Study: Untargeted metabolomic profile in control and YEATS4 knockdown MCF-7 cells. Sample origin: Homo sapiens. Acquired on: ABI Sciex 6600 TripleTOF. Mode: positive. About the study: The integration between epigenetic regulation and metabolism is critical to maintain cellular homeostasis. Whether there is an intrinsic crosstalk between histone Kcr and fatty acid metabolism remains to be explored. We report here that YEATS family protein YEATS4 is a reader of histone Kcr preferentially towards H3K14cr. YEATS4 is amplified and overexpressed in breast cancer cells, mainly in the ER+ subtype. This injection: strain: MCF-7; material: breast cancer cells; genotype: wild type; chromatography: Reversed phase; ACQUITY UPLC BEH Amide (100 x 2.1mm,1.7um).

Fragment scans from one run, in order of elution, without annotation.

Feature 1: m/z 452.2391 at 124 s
picco 69.946 int. 4; picco 86.099 int. 4; picco 90.107 int. 4; picco 98.064 int. 8; picco 104.051 int. 4; picco 120.084 int. 100; picco 132.109 int. 4; picco 146.072 int. 8; picco 279.182 int. 21; picco 311.284 int. 8

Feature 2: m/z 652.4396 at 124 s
picco 89.062 int. 40; picco 120.090 int. 40; picco 126.164 int. 40; picco 133.093 int. 80; picco 177.122 int. 40; picco 184.079 int. 60; picco 185.082 int. 80; picco 186.075 int. 40; picco 221.146 int. 40; picco 635.419 int. 100

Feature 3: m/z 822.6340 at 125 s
picco 137.997 int. 2; picco 184.081 int. 47; picco 185.082 int. 2; picco 186.081 int. 2; picco 355.962 int. 2; picco 415.272 int. 2; picco 681.606 int. 4; picco 763.500 int. 3; picco 804.575 int. 4; picco 822.634 int. 100

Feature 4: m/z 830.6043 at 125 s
picco 86.099 int. 1; picco 146.984 int. 1; picco 184.079 int. 15; picco 647.520 int. 2; picco 771.540 int. 7; picco 822.622 int. 5; picco 828.044 int. 1; picco 830.602 int. 100

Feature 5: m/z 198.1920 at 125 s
picco 44.050 int. 100; picco 56.997 int. 100; picco 59.056 int. 100; picco 65.068 int. 100; picco 71.967 int. 100; picco 74.934 int. 100; picco 77.979 int. 100; picco 87.064 int. 100; picco 98.985 int. 100; picco 116.027 int. 100

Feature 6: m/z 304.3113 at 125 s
picco 58.066 int. 10; picco 64.893 int. 10; picco 69.073 int. 10; picco 74.059 int. 10; picco 81.059 int. 10; picco 91.057 int. 100; picco 122.082 int. 20; picco 156.132 int. 20; picco 212.241 int. 41; picco 256.277 int. 20

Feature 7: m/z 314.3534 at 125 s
picco 57.071 int. 14; picco 67.035 int. 7; picco 70.067 int. 7; picco 72.083 int. 7; picco 120.084 int. 21; picco 136.065 int. 21; picco 137.074 int. 14; picco 242.126 int. 14; picco 252.120 int. 14; picco 314.351 int. 100

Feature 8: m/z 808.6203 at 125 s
picco 184.081 int. 42; picco 808.614 int. 100

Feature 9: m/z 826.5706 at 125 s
picco 86.099 int. 14; picco 146.984 int. 14; picco 184.085 int. 71; picco 185.074 int. 14; picco 416.112 int. 14; picco 444.760 int. 14; picco 677.568 int. 22; picco 767.505 int. 60; picco 808.630 int. 22; picco 818.612 int. 100

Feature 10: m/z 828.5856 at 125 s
picco 86.096 int. 2; picco 146.982 int. 1; picco 184.075 int. 4; picco 186.077 int. 1; picco 643.475 int. 2; picco 645.526 int. 3; picco 767.473 int. 2; picco 769.511 int. 16; picco 826.572 int. 6; picco 828.582 int. 100

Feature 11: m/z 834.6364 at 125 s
picco 184.081 int. 35; picco 828.586 int. 1; picco 834.637 int. 100

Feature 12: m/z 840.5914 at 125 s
picco 184.079 int. 21; picco 699.558 int. 4; picco 834.628 int. 100

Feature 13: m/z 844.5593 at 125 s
picco 184.077 int. 14; picco 204.251 int. 3; picco 415.341 int. 7; picco 699.558 int. 17; picco 701.570 int. 10; picco 702.572 int. 7; picco 703.593 int. 44; picco 785.483 int. 19; picco 840.628 int. 17; picco 844.560 int. 100

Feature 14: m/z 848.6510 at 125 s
picco 151.159 int. 3; picco 184.077 int. 100; picco 496.701 int. 6; picco 650.481 int. 6; picco 703.604 int. 16; picco 707.636 int. 9; picco 785.456 int. 9; picco 789.518 int. 9; picco 830.602 int. 9; picco 844.565 int. 33

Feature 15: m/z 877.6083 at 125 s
picco 151.908 int. 5; picco 161.104 int. 5; picco 164.120 int. 5; picco 184.075 int. 31; picco 188.213 int. 5; picco 196.976 int. 5; picco 208.018 int. 5; picco 470.706 int. 11; picco 848.645 int. 100; picco 877.608 int. 39

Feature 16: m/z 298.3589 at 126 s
picco 61.012 int. 5; picco 74.099 int. 7; picco 75.028 int. 5; picco 136.067 int. 100; picco 145.035 int. 4

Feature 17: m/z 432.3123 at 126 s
picco 53.951 int. 33; picco 89.065 int. 67; picco 136.065 int. 100; picco 163.020 int. 33; picco 164.080 int. 33; picco 177.195 int. 33; picco 184.079 int. 100; picco 188.805 int. 33; picco 259.149 int. 33; picco 298.361 int. 67

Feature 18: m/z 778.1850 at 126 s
picco 184.081 int. 100

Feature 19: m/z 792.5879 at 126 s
picco 86.100 int. 2; picco 125.005 int. 2; picco 184.079 int. 100; picco 649.550 int. 3; picco 650.539 int. 3; picco 651.557 int. 52; picco 778.574 int. 100; picco 792.585 int. 97

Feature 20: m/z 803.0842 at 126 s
picco 146.982 int. 5; picco 184.081 int. 22; picco 415.137 int. 5; picco 619.503 int. 10; picco 620.508 int. 8; picco 629.971 int. 5; picco 743.482 int. 13; picco 744.490 int. 17; picco 778.558 int. 8; picco 796.618 int. 100

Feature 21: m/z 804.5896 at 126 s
picco 86.100 int. 1; picco 184.079 int. 37; picco 621.506 int. 1; picco 745.515 int. 2; picco 804.591 int. 100

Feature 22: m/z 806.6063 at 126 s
picco 184.081 int. 45; picco 804.583 int. 5; picco 806.605 int. 100

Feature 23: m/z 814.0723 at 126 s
picco 184.079 int. 19; picco 806.605 int. 100

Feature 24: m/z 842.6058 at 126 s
picco 184.085 int. 24; picco 249.154 int. 7; picco 542.749 int. 7; picco 568.326 int. 7; picco 701.570 int. 100; picco 783.472 int. 7; picco 799.560 int. 7; picco 813.649 int. 17; picco 814.652 int. 33; picco 842.609 int. 62

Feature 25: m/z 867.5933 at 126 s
picco 184.081 int. 52; picco 205.208 int. 26; picco 348.939 int. 26; picco 523.871 int. 26; picco 701.578 int. 96; picco 726.565 int. 52; picco 782.583 int. 26; picco 835.546 int. 26; picco 842.630 int. 52; picco 867.582 int. 100

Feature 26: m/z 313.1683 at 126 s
picco 41.962 int. 9; picco 69.033 int. 9; picco 76.924 int. 9; picco 81.062 int. 9; picco 120.089 int. 34; picco 136.072 int. 100; picco 154.048 int. 17; picco 240.907 int. 26; picco 243.753 int. 17; picco 243.953 int. 26

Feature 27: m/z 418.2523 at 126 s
picco 64.044 int. 20; picco 68.029 int. 20; picco 86.103 int. 100; picco 88.921 int. 20; picco 89.063 int. 40; picco 101.060 int. 20; picco 103.020 int. 20; picco 146.065 int. 40; picco 245.199 int. 40; picco 313.375 int. 40

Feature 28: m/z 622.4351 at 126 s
picco 87.101 int. 6; picco 117.892 int. 6; picco 134.082 int. 6; picco 183.881 int. 6; picco 184.079 int. 100; picco 195.169 int. 6; picco 198.844 int. 6; picco 229.905 int. 6; picco 257.058 int. 6; picco 622.435 int. 31

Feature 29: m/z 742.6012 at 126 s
picco 57.970 int. 3; picco 67.055 int. 6; picco 98.975 int. 3; picco 124.999 int. 3; picco 162.962 int. 6; picco 184.077 int. 100; picco 185.082 int. 3; picco 601.537 int. 82; picco 683.438 int. 12; picco 724.525 int. 6

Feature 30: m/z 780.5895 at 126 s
picco 184.081 int. 65; picco 780.587 int. 100

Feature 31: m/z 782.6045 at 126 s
picco 184.081 int. 60; picco 780.587 int. 14; picco 782.603 int. 100

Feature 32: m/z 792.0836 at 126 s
picco 184.079 int. 20; picco 651.560 int. 8; picco 782.603 int. 100

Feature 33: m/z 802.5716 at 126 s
picco 184.083 int. 14; picco 185.082 int. 2; picco 619.500 int. 6; picco 650.560 int. 3; picco 651.543 int. 8; picco 743.505 int. 11; picco 784.597 int. 2; picco 792.094 int. 2; picco 792.589 int. 5; picco 802.567 int. 100

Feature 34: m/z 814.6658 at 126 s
picco 86.098 int. 4; picco 184.081 int. 62; picco 185.082 int. 4; picco 186.087 int. 2; picco 619.489 int. 4; picco 673.554 int. 4; picco 743.490 int. 6; picco 755.478 int. 2; picco 802.583 int. 29; picco 814.668 int. 100

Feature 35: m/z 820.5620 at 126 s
picco 184.079 int. 90; picco 196.075 int. 4; picco 204.216 int. 4; picco 304.777 int. 8; picco 358.172 int. 8; picco 679.585 int. 80; picco 761.485 int. 19; picco 793.475 int. 8; picco 814.672 int. 100; picco 818.049 int. 8

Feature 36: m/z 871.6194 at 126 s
picco 168.063 int. 13; picco 184.079 int. 65; picco 679.604 int. 64; picco 727.554 int. 26; picco 758.618 int. 26; picco 761.493 int. 39; picco 812.511 int. 26; picco 816.610 int. 26; picco 820.607 int. 100; picco 871.611 int. 51

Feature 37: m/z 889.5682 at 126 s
picco 157.075 int. 16; picco 184.083 int. 63; picco 196.252 int. 16; picco 255.962 int. 32; picco 531.969 int. 32; picco 638.529 int. 32; picco 783.122 int. 32; picco 804.599 int. 48; picco 871.656 int. 48; picco 889.577 int. 100

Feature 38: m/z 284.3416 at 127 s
picco 44.997 int. 50; picco 55.060 int. 50; picco 57.069 int. 50; picco 60.081 int. 50; picco 67.075 int. 50; picco 73.023 int. 50; picco 81.075 int. 50; picco 88.042 int. 50; picco 136.060 int. 100; picco 266.292 int. 100

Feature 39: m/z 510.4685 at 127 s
picco 56.039 int. 15; picco 60.046 int. 30; picco 85.031 int. 30; picco 98.010 int. 15; picco 116.088 int. 15; picco 116.948 int. 15; picco 127.976 int. 15; picco 184.081 int. 15; picco 339.306 int. 30; picco 510.476 int. 100

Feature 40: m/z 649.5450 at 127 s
picco 71.051 int. 12; picco 83.095 int. 18; picco 107.086 int. 12; picco 109.103 int. 12; picco 184.079 int. 60; picco 185.081 int. 24; picco 201.159 int. 12; picco 265.258 int. 12; picco 510.460 int. 12; picco 649.549 int. 100

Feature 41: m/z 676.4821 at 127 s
picco 86.096 int. 2; picco 184.079 int. 100; picco 368.743 int. 2; picco 535.485 int. 2; picco 649.542 int. 8; picco 676.485 int. 44

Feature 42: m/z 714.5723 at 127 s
picco 61.063 int. 4; picco 122.860 int. 4; picco 144.083 int. 4; picco 144.825 int. 9; picco 184.077 int. 100; picco 185.078 int. 9; picco 573.500 int. 74; picco 631.682 int. 9; picco 655.458 int. 9; picco 676.485 int. 68

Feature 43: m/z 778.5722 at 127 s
picco 184.079 int. 70; picco 627.549 int. 4; picco 637.545 int. 3; picco 768.590 int. 3; picco 778.573 int. 100

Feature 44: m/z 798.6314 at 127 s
picco 184.079 int. 64; picco 637.549 int. 5; picco 739.498 int. 4; picco 778.570 int. 100; picco 780.567 int. 2; picco 798.626 int. 40

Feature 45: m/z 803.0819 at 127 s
picco 159.123 int. 7; picco 167.917 int. 7; picco 184.081 int. 95; picco 451.215 int. 15; picco 619.478 int. 15; picco 741.448 int. 15; picco 743.489 int. 22; picco 744.505 int. 22; picco 800.664 int. 100; picco 803.092 int. 22

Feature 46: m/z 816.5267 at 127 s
picco 184.079 int. 100; picco 185.083 int. 27; picco 675.565 int. 27; picco 757.503 int. 18; picco 758.587 int. 27; picco 767.734 int. 18; picco 780.579 int. 18; picco 798.618 int. 18; picco 802.578 int. 27; picco 803.578 int. 53

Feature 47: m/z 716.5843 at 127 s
picco 57.071 int. 4; picco 71.090 int. 3; picco 86.097 int. 2; picco 109.108 int. 2; picco 184.077 int. 100; picco 212.241 int. 3; picco 230.250 int. 5; picco 476.333 int. 3; picco 575.528 int. 58; picco 716.587 int. 50

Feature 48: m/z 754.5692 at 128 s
picco 86.097 int. 1; picco 184.079 int. 65; picco 695.489 int. 2; picco 754.570 int. 100

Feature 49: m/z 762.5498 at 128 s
picco 184.079 int. 100; picco 185.083 int. 20; picco 186.083 int. 10; picco 621.512 int. 56; picco 695.482 int. 2; picco 754.566 int. 59

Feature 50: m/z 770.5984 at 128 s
picco 184.079 int. 79; picco 339.301 int. 3; picco 625.544 int. 100; picco 629.572 int. 6; picco 711.465 int. 4; picco 766.574 int. 7; picco 770.594 int. 86

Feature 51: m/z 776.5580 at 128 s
picco 86.097 int. 2; picco 184.077 int. 100; picco 185.081 int. 15; picco 593.488 int. 4; picco 629.561 int. 3; picco 635.531 int. 22; picco 711.457 int. 5; picco 717.464 int. 7; picco 758.614 int. 5; picco 770.602 int. 48

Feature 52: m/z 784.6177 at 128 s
picco 184.079 int. 54; picco 784.616 int. 100

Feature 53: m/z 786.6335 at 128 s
picco 184.081 int. 56; picco 784.612 int. 8; picco 786.633 int. 100

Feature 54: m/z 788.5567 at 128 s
picco 184.079 int. 74; picco 185.083 int. 8; picco 186.085 int. 2; picco 647.531 int. 3; picco 786.625 int. 100

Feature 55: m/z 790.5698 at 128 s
picco 184.079 int. 22; picco 185.085 int. 2; picco 186.087 int. 2; picco 647.523 int. 3; picco 649.545 int. 100; picco 788.649 int. 42; picco 790.572 int. 14

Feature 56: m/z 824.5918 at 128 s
picco 84.892 int. 4; picco 90.950 int. 4; picco 184.079 int. 7; picco 185.081 int. 4; picco 187.116 int. 4; picco 339.313 int. 5; picco 649.553 int. 100; picco 765.508 int. 10; picco 790.576 int. 11; picco 824.597 int. 40

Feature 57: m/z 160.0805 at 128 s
picco 44.049 int. 50; picco 58.052 int. 50; picco 77.040 int. 50; picco 85.029 int. 50; picco 114.024 int. 50; picco 115.063 int. 100; picco 116.059 int. 50; picco 117.060 int. 100; picco 126.085 int. 50; picco 131.070 int. 50

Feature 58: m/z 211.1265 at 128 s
picco 54.038 int. 7; picco 78.895 int. 7; picco 81.046 int. 100; picco 99.059 int. 14; picco 122.073 int. 84; picco 123.070 int. 28; picco 139.099 int. 28; picco 151.066 int. 14; picco 165.119 int. 35; picco 169.077 int. 14

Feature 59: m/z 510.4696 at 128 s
picco 80.954 int. 10; picco 85.033 int. 20; picco 127.046 int. 10; picco 139.100 int. 10; picco 147.073 int. 10; picco 165.182 int. 10; picco 169.068 int. 10; picco 184.039 int. 10; picco 411.378 int. 20; picco 510.467 int. 100

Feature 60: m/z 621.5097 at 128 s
picco 93.921 int. 50; picco 96.056 int. 50; picco 107.065 int. 50; picco 184.074 int. 50; picco 252.866 int. 50; picco 262.251 int. 50; picco 280.265 int. 50; picco 284.038 int. 50; picco 321.052 int. 50; picco 510.467 int. 100

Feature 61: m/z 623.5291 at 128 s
picco 79.057 int. 21; picco 81.071 int. 21; picco 119.093 int. 21; picco 133.090 int. 21; picco 184.077 int. 92; picco 185.084 int. 21; picco 255.751 int. 21; picco 339.304 int. 70; picco 621.527 int. 21; picco 623.536 int. 100

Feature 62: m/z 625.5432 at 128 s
picco 67.056 int. 9; picco 81.073 int. 9; picco 95.086 int. 9; picco 97.106 int. 9; picco 105.071 int. 9; picco 119.091 int. 9; picco 203.186 int. 14; picco 339.301 int. 54; picco 623.536 int. 14; picco 625.549 int. 100

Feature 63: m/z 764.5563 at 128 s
picco 184.083 int. 4; picco 339.306 int. 4; picco 623.529 int. 100; picco 752.561 int. 11; picco 764.564 int. 6

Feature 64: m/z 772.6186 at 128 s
picco 184.079 int. 63; picco 623.533 int. 13; picco 764.576 int. 1; picco 772.618 int. 100

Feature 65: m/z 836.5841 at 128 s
picco 184.079 int. 44; picco 262.060 int. 4; picco 772.618 int. 100

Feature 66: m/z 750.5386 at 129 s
picco 63.024 int. 2; picco 184.083 int. 100; picco 185.086 int. 9; picco 186.087 int. 5; picco 325.291 int. 3; picco 476.346 int. 3; picco 496.351 int. 6; picco 609.519 int. 41; picco 691.471 int. 3; picco 732.579 int. 5

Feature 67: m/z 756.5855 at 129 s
picco 184.081 int. 72; picco 756.584 int. 100

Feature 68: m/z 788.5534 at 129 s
picco 184.079 int. 47; picco 758.596 int. 100

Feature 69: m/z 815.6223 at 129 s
picco 102.019 int. 5; picco 114.041 int. 5; picco 184.079 int. 49; picco 185.086 int. 9; picco 647.517 int. 7; picco 756.561 int. 9; picco 787.640 int. 7; picco 788.642 int. 100; picco 797.563 int. 7; picco 815.627 int. 85

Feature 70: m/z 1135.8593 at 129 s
picco 48.988 int. 40; picco 184.076 int. 40; picco 295.907 int. 40; picco 512.511 int. 40; picco 732.586 int. 60; picco 733.595 int. 80; picco 756.573 int. 60; picco 759.606 int. 60; picco 780.599 int. 60; picco 815.651 int. 100

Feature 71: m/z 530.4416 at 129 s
picco 48.946 int. 50; picco 60.083 int. 50; picco 68.057 int. 50; picco 94.064 int. 50; picco 109.109 int. 50; picco 113.108 int. 50; picco 120.090 int. 50; picco 173.003 int. 50; picco 175.162 int. 50; picco 211.084 int. 100

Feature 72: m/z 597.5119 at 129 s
picco 93.072 int. 16; picco 95.089 int. 16; picco 119.088 int. 16; picco 145.107 int. 16; picco 161.182 int. 16; picco 237.231 int. 23; picco 311.284 int. 23; picco 313.286 int. 43; picco 367.299 int. 23; picco 597.511 int. 100

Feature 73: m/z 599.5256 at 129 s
picco 91.057 int. 25; picco 119.088 int. 25; picco 131.060 int. 13; picco 203.190 int. 25; picco 311.274 int. 38; picco 312.279 int. 25; picco 313.278 int. 77; picco 597.491 int. 38; picco 597.687 int. 25; picco 599.530 int. 100

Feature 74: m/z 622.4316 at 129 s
picco 123.116 int. 7; picco 133.090 int. 7; picco 136.850 int. 7; picco 175.804 int. 7; picco 176.123 int. 7; picco 177.135 int. 7; picco 182.865 int. 7; picco 184.079 int. 100; picco 599.533 int. 15; picco 622.431 int. 37

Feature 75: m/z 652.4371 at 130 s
picco 89.065 int. 23; picco 133.090 int. 42; picco 177.116 int. 39; picco 184.081 int. 100; picco 221.147 int. 15; picco 273.115 int. 15; picco 309.204 int. 15; picco 459.297 int. 15; picco 635.412 int. 60; picco 650.471 int. 52

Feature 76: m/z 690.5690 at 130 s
picco 60.090 int. 3; picco 70.006 int. 3; picco 71.015 int. 3; picco 83.925 int. 3; picco 101.123 int. 3; picco 184.076 int. 100; picco 429.677 int. 6; picco 482.942 int. 6; picco 549.515 int. 36; picco 635.447 int. 6

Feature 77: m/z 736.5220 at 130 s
picco 184.079 int. 26; picco 185.082 int. 8; picco 186.083 int. 6; picco 311.274 int. 5; picco 595.500 int. 100

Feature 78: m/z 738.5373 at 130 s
picco 311.271 int. 5; picco 595.497 int. 6; picco 597.511 int. 100; picco 738.540 int. 6

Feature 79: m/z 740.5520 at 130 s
picco 269.236 int. 2; picco 313.281 int. 9; picco 597.508 int. 45; picco 598.512 int. 3; picco 599.526 int. 100; picco 681.470 int. 5; picco 740.550 int. 22

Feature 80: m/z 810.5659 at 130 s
picco 184.081 int. 39; picco 262.057 int. 7; picco 603.562 int. 15; picco 730.572 int. 3; picco 744.583 int. 100

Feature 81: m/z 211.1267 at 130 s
picco 42.037 int. 8; picco 54.037 int. 4; picco 81.048 int. 100; picco 122.076 int. 82; picco 124.058 int. 8; picco 139.100 int. 37; picco 149.093 int. 8; picco 165.119 int. 50; picco 169.077 int. 8; picco 211.131 int. 21

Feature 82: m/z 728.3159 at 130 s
picco 86.098 int. 2; picco 184.077 int. 100; picco 545.451 int. 2; picco 587.519 int. 3; picco 669.461 int. 8

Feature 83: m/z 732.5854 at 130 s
picco 184.081 int. 100; picco 732.586 int. 87

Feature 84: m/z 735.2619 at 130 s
picco 184.079 int. 62; picco 185.082 int. 6; picco 186.083 int. 3; picco 732.583 int. 100

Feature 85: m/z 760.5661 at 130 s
picco 184.079 int. 100; picco 185.082 int. 4; picco 735.587 int. 2

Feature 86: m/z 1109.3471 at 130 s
picco 184.081 int. 28; picco 760.610 int. 100

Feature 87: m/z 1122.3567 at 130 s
picco 492.092 int. 32; picco 642.983 int. 32; picco 730.553 int. 47; picco 731.567 int. 32; picco 732.605 int. 47; picco 754.575 int. 63; picco 756.580 int. 47; picco 1109.354 int. 47; picco 1109.864 int. 47; picco 1122.367 int. 100

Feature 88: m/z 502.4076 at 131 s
picco 57.072 int. 46; picco 58.062 int. 9; picco 60.088 int. 9; picco 62.063 int. 18; picco 67.056 int. 9; picco 71.087 int. 27; picco 85.032 int. 27; picco 212.247 int. 46; picco 230.252 int. 88; picco 502.403 int. 100

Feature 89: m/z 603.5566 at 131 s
picco 41.916 int. 6; picco 46.924 int. 6; picco 64.070 int. 6; picco 83.087 int. 6; picco 85.104 int. 12; picco 91.049 int. 6; picco 95.089 int. 12; picco 109.098 int. 12; picco 502.406 int. 24; picco 603.559 int. 100

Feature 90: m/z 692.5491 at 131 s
picco 184.079 int. 100; picco 692.551 int. 43

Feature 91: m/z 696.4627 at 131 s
picco 89.062 int. 5; picco 104.109 int. 5; picco 133.092 int. 7; picco 177.122 int. 7; picco 184.079 int. 85; picco 218.895 int. 5; picco 221.138 int. 5; picco 551.527 int. 5; picco 679.436 int. 7; picco 692.536 int. 100

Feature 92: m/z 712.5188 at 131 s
picco 44.050 int. 3; picco 184.083 int. 5; picco 285.252 int. 9; picco 330.281 int. 3; picco 361.280 int. 3; picco 426.276 int. 3; picco 571.494 int. 100; picco 653.439 int. 6; picco 679.476 int. 5; picco 712.520 int. 10

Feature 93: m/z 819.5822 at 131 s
picco 184.076 int. 84; picco 192.229 int. 14; picco 196.798 int. 14; picco 325.017 int. 28; picco 678.575 int. 28; picco 764.580 int. 28; picco 771.579 int. 28; picco 783.602 int. 28; picco 801.565 int. 100; picco 819.590 int. 93

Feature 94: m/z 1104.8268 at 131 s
picco 143.857 int. 13; picco 152.066 int. 13; picco 519.054 int. 26; picco 704.559 int. 26; picco 726.532 int. 40; picco 752.546 int. 66; picco 753.553 int. 26; picco 819.602 int. 26; picco 1088.200 int. 26; picco 1104.832 int. 100

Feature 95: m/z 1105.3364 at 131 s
picco 652.807 int. 12; picco 726.547 int. 52; picco 727.521 int. 19; picco 730.583 int. 12; picco 731.590 int. 12; picco 752.550 int. 47; picco 753.564 int. 12; picco 754.556 int. 25; picco 787.080 int. 12; picco 1105.332 int. 100

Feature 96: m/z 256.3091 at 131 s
picco 57.000 int. 23; picco 60.084 int. 34; picco 71.089 int. 11; picco 85.107 int. 11; picco 98.853 int. 11; picco 121.052 int. 11; picco 154.077 int. 11; picco 165.802 int. 11; picco 172.926 int. 23; picco 256.311 int. 100

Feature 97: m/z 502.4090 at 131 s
picco 60.086 int. 10; picco 67.055 int. 10; picco 78.094 int. 10; picco 85.033 int. 15; picco 109.104 int. 10; picco 121.108 int. 15; picco 133.105 int. 10; picco 144.112 int. 10; picco 256.313 int. 15; picco 502.406 int. 100

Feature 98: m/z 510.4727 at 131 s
picco 41.968 int. 10; picco 47.073 int. 10; picco 57.034 int. 10; picco 65.898 int. 10; picco 69.939 int. 10; picco 85.034 int. 31; picco 111.059 int. 10; picco 158.176 int. 21; picco 502.428 int. 41; picco 510.471 int. 100

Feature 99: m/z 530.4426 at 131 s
picco 68.888 int. 14; picco 84.062 int. 14; picco 93.074 int. 14; picco 98.862 int. 14; picco 109.099 int. 14; picco 119.073 int. 14; picco 133.100 int. 14; picco 279.055 int. 27; picco 510.471 int. 41; picco 530.441 int. 100

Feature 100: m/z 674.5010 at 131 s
picco 145.042 int. 11; picco 153.882 int. 11; picco 155.907 int. 11; picco 169.055 int. 11; picco 178.122 int. 11; picco 180.089 int. 11; picco 184.077 int. 100; picco 311.274 int. 21; picco 530.447 int. 21; picco 674.492 int. 42

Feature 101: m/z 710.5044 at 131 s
picco 156.157 int. 5; picco 164.012 int. 8; picco 184.079 int. 26; picco 185.086 int. 8; picco 186.083 int. 5; picco 187.089 int. 5; picco 254.260 int. 5; picco 285.259 int. 14; picco 456.951 int. 5; picco 569.470 int. 100

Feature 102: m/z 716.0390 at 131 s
picco 184.081 int. 18; picco 575.529 int. 100

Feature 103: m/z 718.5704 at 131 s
picco 184.081 int. 100; picco 575.532 int. 3; picco 577.533 int. 4; picco 718.569 int. 72

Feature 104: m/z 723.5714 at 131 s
picco 184.079 int. 68; picco 185.086 int. 2; picco 577.533 int. 6; picco 718.569 int. 100

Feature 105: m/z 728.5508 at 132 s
picco 86.103 int. 1; picco 146.984 int. 3; picco 184.079 int. 42; picco 476.337 int. 1; picco 523.485 int. 2; picco 545.470 int. 4; picco 587.523 int. 4; picco 669.476 int. 13; picco 723.524 int. 2; picco 728.552 int. 100

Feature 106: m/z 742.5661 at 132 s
picco 86.100 int. 4; picco 162.957 int. 7; picco 184.077 int. 12; picco 545.464 int. 5; picco 559.486 int. 4; picco 587.536 int. 3; picco 601.541 int. 100; picco 669.487 int. 6; picco 683.427 int. 35; picco 728.552 int. 48

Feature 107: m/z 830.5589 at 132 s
picco 184.074 int. 11; picco 573.525 int. 7; picco 601.548 int. 100; picco 683.420 int. 36; picco 710.350 int. 7; picco 732.594 int. 21; picco 742.498 int. 91; picco 742.770 int. 7; picco 771.556 int. 7; picco 812.592 int. 7

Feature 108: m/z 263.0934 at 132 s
picco 86.008 int. 91; picco 100.027 int. 13; picco 117.060 int. 13; picco 118.068 int. 10; picco 130.074 int. 16; picco 132.017 int. 100; picco 142.069 int. 10; picco 158.087 int. 31; picco 174.043 int. 52; picco 176.061 int. 29

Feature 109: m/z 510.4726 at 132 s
picco 50.077 int. 9; picco 58.995 int. 9; picco 76.886 int. 9; picco 85.032 int. 53; picco 86.011 int. 9; picco 132.082 int. 26; picco 143.182 int. 18; picco 174.049 int. 26; picco 371.174 int. 18; picco 510.470 int. 100

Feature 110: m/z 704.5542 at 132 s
picco 184.081 int. 100; picco 704.551 int. 75

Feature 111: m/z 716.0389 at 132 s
picco 184.081 int. 53; picco 575.528 int. 15; picco 704.551 int. 100

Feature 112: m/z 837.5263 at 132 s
picco 69.095 int. 9; picco 115.867 int. 9; picco 170.065 int. 5; picco 179.840 int. 5; picco 184.075 int. 61; picco 185.087 int. 5; picco 186.085 int. 5; picco 221.100 int. 5; picco 752.557 int. 14; picco 787.635 int. 100

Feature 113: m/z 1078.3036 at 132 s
picco 104.865 int. 20; picco 110.912 int. 20; picco 117.965 int. 20; picco 153.969 int. 20; picco 700.502 int. 40; picco 726.523 int. 100; picco 727.577 int. 40; picco 752.591 int. 40; picco 837.651 int. 80; picco 1078.309 int. 80

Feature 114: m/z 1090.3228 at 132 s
picco 124.914 int. 100; picco 193.234 int. 100; picco 239.840 int. 50; picco 245.235 int. 50; picco 248.870 int. 50; picco 259.878 int. 50; picco 487.364 int. 100; picco 726.539 int. 100; picco 1078.314 int. 100; picco 1078.849 int. 100

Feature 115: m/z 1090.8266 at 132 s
picco 68.970 int. 9; picco 129.050 int. 9; picco 178.133 int. 9; picco 183.936 int. 9; picco 593.827 int. 18; picco 726.523 int. 18; picco 752.549 int. 18; picco 778.891 int. 18; picco 864.497 int. 18; picco 1090.829 int. 100

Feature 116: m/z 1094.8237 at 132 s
picco 198.135 int. 25; picco 212.983 int. 25; picco 234.739 int. 25; picco 535.810 int. 50; picco 704.547 int. 50; picco 732.586 int. 50; picco 929.063 int. 50; picco 1090.815 int. 100; picco 1091.312 int. 50; picco 1094.829 int. 75

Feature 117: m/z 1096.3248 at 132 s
picco 68.003 int. 25; picco 184.079 int. 25; picco 381.369 int. 25; picco 500.265 int. 25; picco 543.188 int. 25; picco 704.570 int. 25; picco 705.559 int. 25; picco 706.578 int. 25; picco 732.563 int. 38; picco 1096.317 int. 100

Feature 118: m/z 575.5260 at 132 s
picco 67.056 int. 5; picco 81.074 int. 5; picco 97.107 int. 7; picco 107.089 int. 7; picco 109.103 int. 7; picco 135.121 int. 7; picco 237.231 int. 7; picco 265.265 int. 7; picco 386.298 int. 7; picco 575.528 int. 100
